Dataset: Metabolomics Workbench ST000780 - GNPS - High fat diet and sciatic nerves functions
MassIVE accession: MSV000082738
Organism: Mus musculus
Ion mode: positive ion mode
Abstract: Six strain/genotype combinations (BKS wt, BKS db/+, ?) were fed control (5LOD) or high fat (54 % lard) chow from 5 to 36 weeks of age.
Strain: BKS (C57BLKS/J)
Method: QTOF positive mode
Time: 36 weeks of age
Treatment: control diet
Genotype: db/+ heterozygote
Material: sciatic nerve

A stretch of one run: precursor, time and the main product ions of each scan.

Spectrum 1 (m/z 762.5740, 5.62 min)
above 33% of base peak: 704.521 | 8-33%: 184.073, 577.508, 762.585 | below 8%: 621.489

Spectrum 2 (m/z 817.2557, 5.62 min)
above 33% of base peak: 628.536, 737.538, 737.570, 817.260 | 8-33%: 59.063, 184.075, 195.037, 285.235, 575.519, 589.532, 637.585, 655.599, 655.637, 674.522 | below 8%: 288.237, 631.556, 654.598, 800.587

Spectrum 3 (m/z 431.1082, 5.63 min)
above 33% of base peak: 195.036, 237.082 | 8-33%: 116.969, 431.110 | below 8%: 134.981

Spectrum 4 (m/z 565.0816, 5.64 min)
above 33% of base peak: 371.054 | 8-33%: 195.036, 329.010, 565.078 | below 8%: 116.967, 268.955, 310.997

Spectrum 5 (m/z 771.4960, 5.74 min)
above 33% of base peak: 771.498 | 8-33%: 339.291, 340.293, 645.476 | below 8%: 148.999, 184.075, 333.308, 358.304, 506.276, 515.245, 517.378, 586.522, 600.516, 623.498, 645.507, 663.513, 736.602, 753.606, 754.540, 754.579, 754.617, 769.054

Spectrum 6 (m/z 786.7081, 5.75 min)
above 33% of base peak: 601.518 | 8-33%: 367.336, 385.348 | below 8%: 184.074, 402.374, 645.488, 728.521

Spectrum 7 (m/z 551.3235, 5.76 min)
above 33% of base peak: 439.203, 551.325 | 8-33%: 327.083, 383.140, 495.245, 495.262, 534.401 | below 8%: 195.041, 252.255, 311.258, 324.915, 379.408, 430.991, 439.241, 471.379

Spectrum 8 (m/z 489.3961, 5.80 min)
above 33% of base peak: 429.372, 489.392 | 8-33%: 177.090, 177.111, 195.035, 401.383 | below 8%: 131.092, 137.094, 165.090, 191.147, 195.044, 219.139, 221.159, 233.150, 237.086, 289.214, 319.266, 411.356, 411.382

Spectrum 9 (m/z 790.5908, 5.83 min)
above 33% of base peak: 605.539 | 8-33%: 603.532, 604.537

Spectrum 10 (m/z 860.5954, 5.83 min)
above 33% of base peak: 605.539, 762.622 | 8-33%: 184.071, 262.048, 262.259, 263.050, 582.542, 600.557, 600.582, 603.525, 603.543, 603.568, 604.536, 604.562, 675.516, 675.535, 675.562, 675.635, 692.540, 761.578, 780.617, 780.658

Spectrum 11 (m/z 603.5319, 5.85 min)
above 33% of base peak: 603.533 | 8-33%: 473.397, 585.448 | below 8%: 149.074, 151.070, 265.253, 394.366, 395.371, 396.376, 471.398, 472.399

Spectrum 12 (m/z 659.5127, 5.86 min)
above 33% of base peak: 659.511 | 8-33%: 59.063, 471.396, 583.449, 601.459 | below 8%: 394.367
